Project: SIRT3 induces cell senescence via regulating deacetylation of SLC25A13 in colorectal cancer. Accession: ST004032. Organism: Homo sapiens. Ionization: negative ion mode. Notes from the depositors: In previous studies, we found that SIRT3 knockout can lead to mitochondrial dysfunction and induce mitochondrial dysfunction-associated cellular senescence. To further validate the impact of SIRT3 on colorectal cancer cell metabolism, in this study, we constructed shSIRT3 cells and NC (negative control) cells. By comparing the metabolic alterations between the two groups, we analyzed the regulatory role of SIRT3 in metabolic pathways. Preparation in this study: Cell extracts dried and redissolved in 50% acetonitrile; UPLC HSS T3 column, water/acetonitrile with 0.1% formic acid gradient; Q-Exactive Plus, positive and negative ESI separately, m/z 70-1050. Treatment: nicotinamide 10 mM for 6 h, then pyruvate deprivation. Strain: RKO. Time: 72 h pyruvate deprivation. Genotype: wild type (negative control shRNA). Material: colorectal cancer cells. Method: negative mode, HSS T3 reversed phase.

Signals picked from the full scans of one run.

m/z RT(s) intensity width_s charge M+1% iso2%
309.9405 529 6.4e5 8 - - -
289.8830 529 6.1e5 8 - - -
126.0000 529 5.8e5 5 - - -
325.8596 529 4.9e5 8 - - -
172.0057 529 2.7e5 6 - - -
97.0389 529 2.6e5 100 - - -
305.9461 529 2.3e5 8 - - -
484.1379 529 1.7e5 5 - - -
226.1071 529 1.7e5 5 - - -
390.1660 529 1.5e5 8 - - -
353.0267 529 1.5e5 4 - - -
169.9900 530 6.3e5 4 - - -
240.0502 530 6.1e5 5 - - -
507.7957 530 4.8e5 125 - - -
133.0389 530 1.8e5 96 - - -
182.0442 531 1.4e6 5 - - -
284.0765 531 2.8e5 5 - - -
228.0500 531 2.2e5 4 - - -
360.1586 531 2.1e5 6 - - -
275.1027 532 5.4e5 5 - - -
257.0589 532 3.7e5 5 - - -
224.9200 532 3.4e5 60 - - -
276.1263 532 2.4e5 5 - - -
548.2010 533 1.5e6 5 1 36 31
261.0690 533 5.2e5 5 - - -
348.8578 533 5.2e5 93 - - -
227.8930 533 2.7e5 58 - - -
178.9761 533 2.6e5 66 - - -
626.2165 533 2.4e5 4 - - -
270.1159 533 1.7e5 4 - - -
104.9261 533 1.6e5 65 - - -
103.9183 534 6.3e5 77 - - -
465.7845 534 4.3e5 84 - - -
512.7913 534 3.9e5 100 - - -
317.0799 534 3.8e5 5 - - -
548.1454 534 2.7e5 10 - - -
508.7965 534 1.7e5 91 - - -
181.0126 534 1.6e5 11 - - -
206.9712 534 1.5e5 29 - - -
136.0498 535 1.3e6 72 - - -
122.0341 535 1.3e6 117 - - -
107.0232 535 1.2e6 118 - - -
95.0232 535 1.0e6 145 - - -
140.0447 535 7.2e5 82 - - -
164.0448 535 7.0e5 102 - - -
108.0184 535 6.4e5 125 - - -
155.0444 535 5.0e5 117 - - -
276.0865 535 4.5e5 5 - - -
166.0604 535 4.2e5 103 - - -
139.0494 535 3.3e5 79 - - -
84.0266 535 3.1e5 144 - - -
178.0605 535 2.8e5 100 - - -
193.0715 535 2.5e5 36 - - -
173.0551 535 2.0e5 117 - - -
132.0185 535 1.6e5 113 - - -
212.0662 535 1.6e5 60 - - -
358.1970 536 2.5e5 4 - - -
154.0604 536 2.3e5 74 - - -
112.0214 536 1.8e5 162 - - -
213.0755 536 1.8e5 20 - - -
474.1086 537 2.6e5 10 - - -
241.8977 537 2.2e5 41 - - -
217.0710 537 1.6e5 17 - - -
259.0205 538 5.9e5 6 - - -
187.8593 538 5.3e5 58 - - -
224.8255 538 4.2e5 33 - - -
189.8564 538 3.8e5 59 - - -
245.8935 538 2.9e5 40 - - -
207.9172 538 2.3e5 54 - - -
309.8551 538 2.0e5 63 - - -
232.8574 538 1.7e5 45 - - -
479.8010 538 1.5e5 107 - - -
243.8981 539 6.1e5 45 - - -
209.0441 539 3.6e5 5 - - -
479.1586 539 3.5e5 4 - - -
98.0341 539 2.0e5 58 - - -
434.1948 539 1.8e5 9 - - -
215.0911 539 1.7e5 47 - - -
362.8740 540 5.8e5 155 - - -
347.1333 540 4.8e5 6 - - -
260.0529 541 9.8e5 4 - - -
174.9544 541 7.2e5 116 - - -
121.0388 541 4.1e5 104 - - -
352.9069 541 4.1e5 4 - - -
130.0855 541 3.7e5 14 - - -
336.9879 541 3.1e5 4 - - -
354.9039 541 3.0e5 4 - - -
162.0655 541 2.7e5 126 - - -
277.0429 541 2.3e5 4 - - -
332.9934 541 1.9e5 4 - - -
447.1360 542 1.3e6 5 - - -
306.0753 542 9.4e5 5 - - -
146.9367 542 3.6e5 109 - - -
216.8753 542 1.8e5 49 - - -
228.0419 542 1.8e5 4 - - -
470.1584 543 4.2e5 5 - - -
195.0621 543 3.8e5 4 - - -
511.7901 544 1.7e6 114 - - -
131.0695 544 1.4e6 6 - - -
226.1071 544 1.3e6 5 1 15 -
513.1528 544 4.3e5 8 1 23 -
120.0184 544 2.3e5 156 - - -
318.0030 544 1.9e5 4 - - -
253.0705 545 6.9e5 5 - - -
217.1067 545 2.6e5 5 - - -
260.0587 545 2.3e5 4 - - -
315.1733 546 1.4e6 5 1 14 -
184.0962 546 3.4e5 5 - - -
257.0477 546 1.8e5 19 - - -
229.1068 546 1.7e5 14 - - -
179.0333 547 7.9e5 7 - - -
460.1743 547 5.7e5 7 1 26 -
374.1739 547 5.0e5 4 - - -
143.0695 547 2.8e5 367 - - -
189.0764 547 2.7e5 43 - - -
183.0646 548 6.0e5 5 - - -
545.2628 548 2.0e5 5 - - -
676.3031 548 1.6e5 5 - - -
359.1334 548 1.5e5 11 - - -
261.1332 549 5.5e5 5 - - -
135.0433 549 4.0e5 7 - - -
271.0665 549 3.0e5 5 - - -
307.8546 549 2.1e5 68 - - -
438.1320 550 5.2e5 5 - - -
163.0232 550 1.9e5 72 - - -
260.0917 551 3.3e5 4 - - -
190.9268 552 1.4e6 136 - - -
480.1428 552 3.4e5 5 - - -
157.0600 552 1.8e5 119 - - -
110.0422 553 2.5e5 96 - - -
146.0342 553 2.4e5 96 - - -
200.1276 553 2.3e5 4 - - -
185.0803 554 1.1e6 12 - - -
370.1062 554 5.9e5 5 - - -
229.1332 554 5.1e5 5 - - -
375.0980 554 4.3e5 5 - - -
343.0873 554 2.8e5 5 - - -
141.0902 554 2.7e5 5 - - -
343.1384 555 1.9e6 6 1 20 -
452.1480 555 4.6e5 5 - - -
350.1166 555 3.2e5 7 - - -
254.0658 555 2.5e5 5 - - -
218.0808 555 2.1e5 4 - - -
244.0636 556 6.4e5 5 - - -
458.1045 556 5.8e5 13 1 19 -
263.1488 556 3.5e5 9 - - -
210.0758 556 2.5e5 12 - - -
603.2683 556 2.1e5 6 - - -
175.0959 556 1.7e5 4 - - -
628.2998 557 5.9e5 5 - - -
245.1382 557 4.5e5 5 - - -
408.1219 558 1.9e6 5 1 19 -
212.0914 558 5.3e5 5 - - -
686.3052 558 2.7e5 5 - - -
245.0919 558 2.5e5 4 - - -
275.1029 558 2.4e5 4 - - -
177.0765 558 1.8e5 143 - - -
446.1949 559 4.4e5 7 - - -
297.1331 559 3.3e5 9 - - -
276.0865 559 2.9e5 5 - - -
359.1334 559 2.3e5 4 - - -
302.1420 559 1.8e5 4 - - -
127.0746 560 1.2e6 5 - - -
179.0333 560 9.1e5 7 - - -
333.0902 560 6.9e5 7 1 20 -
165.0539 560 5.3e5 5 - - -
255.1128 560 4.8e5 6 - - -
343.2045 561 1.3e6 5 1 16 -
425.1373 561 2.7e5 4 - - -
241.1068 562 5.5e5 5 - - -
135.0433 562 3.3e5 8 - - -
406.0274 562 2.5e5 6 - - -
400.1895 563 1.1e6 6 1 17 -
406.1427 563 3.0e5 7 - - -
288.1262 563 1.7e5 4 - - -
137.0702 563 1.6e5 6 - - -
455.0204 563 1.5e5 4 - - -
463.1852 563 1.5e5 4 - - -
373.0824 564 1.4e6 8 1 24 -
397.1761 564 1.1e6 6 1 16 -
703.2088 564 7.7e5 5 1 39 -
681.2970 564 6.5e5 4 - - -
273.1235 564 6.3e5 8 1 19 -
414.0961 564 5.8e5 7 - - -
175.0608 564 4.1e5 116 - - -
450.0168 564 3.8e5 7 - - -
204.0651 564 3.4e5 5 - - -
453.0257 564 3.3e5 7 - - -
436.0778 564 2.8e5 7 - - -
474.1103 564 2.4e5 5 - - -
458.0199 564 2.2e5 8 - - -
414.1664 564 2.0e5 4 - - -
317.1159 564 1.8e5 7 - - -
449.0773 564 1.6e5 5 - - -
477.1196 564 1.6e5 4 - - -
496.0226 565 7.7e5 6 1 29 -
451.0248 565 4.8e5 8 - - -
323.1057 565 3.1e5 9 - - -
492.0280 565 2.9e5 6 - - -
305.0951 565 2.8e5 8 - - -
345.1111 565 2.7e5 4 - - -
419.0879 565 2.4e5 6 - - -
164.0335 565 2.4e5 24 - - -
345.1838 565 2.4e5 6 - - -
193.0716 565 1.9e5 43 - - -
94.0028 565 1.6e5 39 - - -
387.0772 565 1.5e5 7 - - -
148.0498 566 9.1e5 130 - - -
228.0322 566 4.0e5 6 - - -
303.1373 566 3.4e5 4 - - -
542.2155 566 2.7e5 4 - - -
244.0272 566 2.0e5 10 - - -
189.1116 567 7.7e5 6 - - -
422.1376 567 4.2e5 5 - - -
332.2177 567 3.9e5 5 - - -
96.8359 567 1.6e5 21 - - -
96.9582 568 5.3e5 108 - - -
241.0715 568 4.9e5 6 - - -
573.2939 568 4.5e5 7 1 25 -
196.0600 568 2.0e5 6 - - -
349.2079 568 1.9e5 4 - - -
175.0959 568 1.7e5 6 - - -
448.1531 569 1.3e6 5 1 24 -
209.0653 569 2.5e5 302 - - -
539.7849 569 2.4e5 93 - - -
332.0187 569 1.8e5 4 - - -
1038.0177 570 9.2e5 4 2 100 -
209.0780 570 6.5e5 4 - - -
568.3328 570 6.4e5 5 1 33 -
125.0953 570 4.8e5 6 - - -
157.0852 571 2.8e5 49 - - -
498.2262 571 2.0e5 4 - - -
255.1128 572 2.4e5 6 - - -
299.9178 572 2.1e5 59 - - -
138.0542 572 2.0e5 6 - - -
377.0832 572 1.6e5 4 - - -
401.0762 573 5.2e5 9 1 24 -
375.1646 573 3.0e5 6 - - -
289.1004 573 1.8e5 5 - - -
459.1645 573 1.7e5 5 - - -
574.2777 574 2.0e5 12 - - -
258.1700 575 1.5e5 4 - - -
542.2157 576 1.2e6 6 1 29 -
214.1434 576 1.2e6 5 - - -
215.0336 576 1.9e5 5 - - -
193.0490 577 4.2e5 6 - - -
509.7951 577 3.7e5 93 - - -
221.0806 577 2.5e5 5 - - -
149.0589 577 1.8e5 16 - - -
124.0497 578 4.6e5 193 - - -
337.1217 578 3.5e5 5 - - -
247.0211 578 3.2e5 5 - - -
160.0499 578 2.3e5 83 - - -
196.0712 578 2.1e5 84 - - -
352.0397 578 2.0e5 11 - - -
249.1231 578 1.8e5 4 - - -
91.0283 579 4.5e5 133 - - -
123.0545 579 4.1e5 135 - - -
421.0347 580 4.3e5 28 1 27 -
375.0292 580 1.9e5 18 - - -
343.2036 581 3.9e5 6 - - -
243.1226 581 2.1e5 9 - - -
244.0636 582 1.8e5 7 - - -
249.0214 583 3.2e5 4 - - -
475.1594 583 1.5e5 8 - - -
93.0075 584 5.8e5 113 - - -
144.0549 584 2.1e5 13 - - -
82.0280 585 7.5e5 197 - - -
269.1302 585 4.5e5 65 - - -
199.0960 585 4.5e5 9 - - -
138.0654 585 3.3e5 156 - - -
150.0654 585 3.3e5 137 - - -
476.0916 585 2.3e5 5 - - -
90.0079 585 2.0e5 21 - - -
111.0069 585 1.5e5 135 - - -
386.2103 586 4.7e5 8 - - -
112.0497 586 2.8e5 233 - - -
173.0450 586 2.0e5 148 - - -
144.0436 587 1.0e6 5 - - -
207.0106 587 5.5e5 25 - - -
321.1904 587 2.8e5 9 - - -
212.0914 587 2.7e5 9 - - -
208.0964 587 1.9e5 9 - - -
229.1431 588 2.0e5 16 - - -
667.1877 588 1.8e5 8 - - -
363.8744 588 1.7e5 146 - - -
145.0852 589 1.6e6 6 - - -
226.1071 589 1.4e6 5 - - -
401.0762 589 4.4e5 9 - - -
323.1056 589 1.7e5 4 - - -
105.0439 590 2.0e5 100 - - -
421.1851 591 3.0e5 5 - - -
131.0347 591 2.2e5 34 - - -
147.0658 591 1.9e5 98 - - -
200.0914 592 1.6e5 16 - - -
402.0796 592 1.6e5 6 - - -
556.2310 593 1.9e6 5 1 29 -
102.9549 593 1.8e5 155 - - -
359.1268 594 3.5e5 6 - - -
602.3090 595 6.9e5 13 - - -
163.0383 595 2.4e5 11 - - -
338.0113 596 3.2e5 5 - - -
187.0054 596 2.5e5 23 - - -
134.8632 596 2.2e5 90 - - -
260.0916 597 2.1e6 5 1 15 -
450.1687 597 3.2e5 4 - - -
211.0961 597 1.6e5 15 - - -
543.2470 598 4.1e5 6 - - -
189.9300 598 3.4e5 159 - - -
482.1406 598 2.3e5 4 - - -
673.3826 598 2.1e5 5 - - -
601.2526 598 1.7e5 5 - - -
272.1857 599 1.7e5 4 - - -
337.1855 601 5.2e5 5 - - -
169.0852 601 2.8e5 8 - - -
357.2202 602 1.8e6 8 1 20 -
159.1009 602 4.8e5 7 - - -
416.2461 602 3.4e5 14 - - -
603.3125 602 2.4e5 6 - - -
507.1852 602 1.8e5 24 - - -
260.0586 603 7.1e5 8 1 15 -
301.2120 603 6.6e5 5 - - -
88.9861 603 1.9e5 35 - - -
226.9078 603 1.6e5 54 - - -
243.8980 605 4.4e5 46 - - -
269.1384 605 3.6e5 6 - - -
423.1214 605 2.8e5 5 - - -
475.1592 605 1.7e5 16 - - -
193.0490 606 6.6e5 6 - - -
370.1678 607 1.2e6 6 1 16 -
283.1361 607 5.0e5 5 - - -
273.1333 608 1.0e6 6 1 14 -
150.0001 608 1.0e6 6 - - -
393.1111 608 2.5e5 5 - - -
138.0178 609 1.9e6 6 - - -
137.0226 609 1.9e6 7 1 7 -
241.0493 609 7.9e5 6 1 17 -
93.0327 609 4.2e5 8 - - -
245.8935 609 2.2e5 49 - - -
505.1701 609 1.7e5 5 - - -
213.1117 611 4.9e5 8 - - -
459.1643 611 3.1e5 14 - - -
673.3827 612 3.0e5 9 1 38 -
197.8063 613 6.2e5 32 - - -
195.8093 613 5.1e5 11 - - -
369.2268 613 4.9e5 13 1 21 -
199.8034 614 3.4e5 10 - - -
417.1804 614 2.9e5 4 - - -
258.1521 614 2.4e5 4 - - -
371.2426 614 2.0e5 16 - - -
82.0392 614 1.8e5 115 - - -
526.2209 615 1.8e6 5 1 26 -
287.1391 615 4.6e5 6 - - -
428.1115 615 2.3e5 6 - - -
433.1028 615 2.1e5 4 - - -
464.1842 616 8.3e5 6 1 26 -
285.1250 616 7.5e5 34 1 20 -
167.9300 616 1.7e5 58 - - -
225.1118 617 3.5e5 9 - - -
171.1009 618 4.3e5 27 - - -
226.1071 618 4.2e5 7 - - -
287.1489 618 3.3e5 5 - - -
396.0854 620 4.2e5 6 - - -
433.0151 620 1.7e5 4 - - -
481.0201 620 1.6e5 4 - - -
289.1004 621 1.9e6 6 1 15 -
401.0771 621 7.2e5 6 - - -
260.0916 621 3.8e5 6 - - -
418.0672 621 2.4e5 4 - - -
505.1697 621 1.7e5 5 - - -
671.3676 621 1.5e5 6 - - -
96.8359 622 2.8e5 15 - - -
527.3541 623 1.6e6 5 1 27 -
222.1122 623 2.4e5 4 - - -
344.0997 623 2.1e5 4 - - -
310.1623 624 1.6e6 6 - - -
305.1706 624 5.6e5 6 - - -
278.1515 624 5.5e5 6 - - -
342.0998 624 5.2e5 6 - - -
737.5061 624 4.3e5 4 1 51 -
426.1436 624 4.1e5 6 - - -
491.1907 624 4.1e5 6 - - -
225.1483 624 3.4e5 6 - - -
635.2578 624 3.3e5 79 - - -
390.1052 624 2.7e5 4 - - -
243.1726 624 2.5e5 4 - - -
207.0648 624 1.8e5 13 - - -
234.0629 624 1.6e5 13 - - -
159.1009 625 5.9e5 6 - - -
498.1686 625 4.5e5 5 - - -
504.2694 625 4.3e5 46 - - -
131.0347 625 2.4e5 14 - - -
412.3164 626 1.1e6 5 - - -
94.0279 626 2.8e5 11 - - -
514.2821 626 1.6e5 19 - - -
506.3321 627 3.6e5 6 - - -
283.1540 627 2.4e5 6 - - -
88.0102 627 1.6e5 16 - - -
245.1396 628 2.5e5 12 - - -
178.0856 628 2.2e5 5 - - -
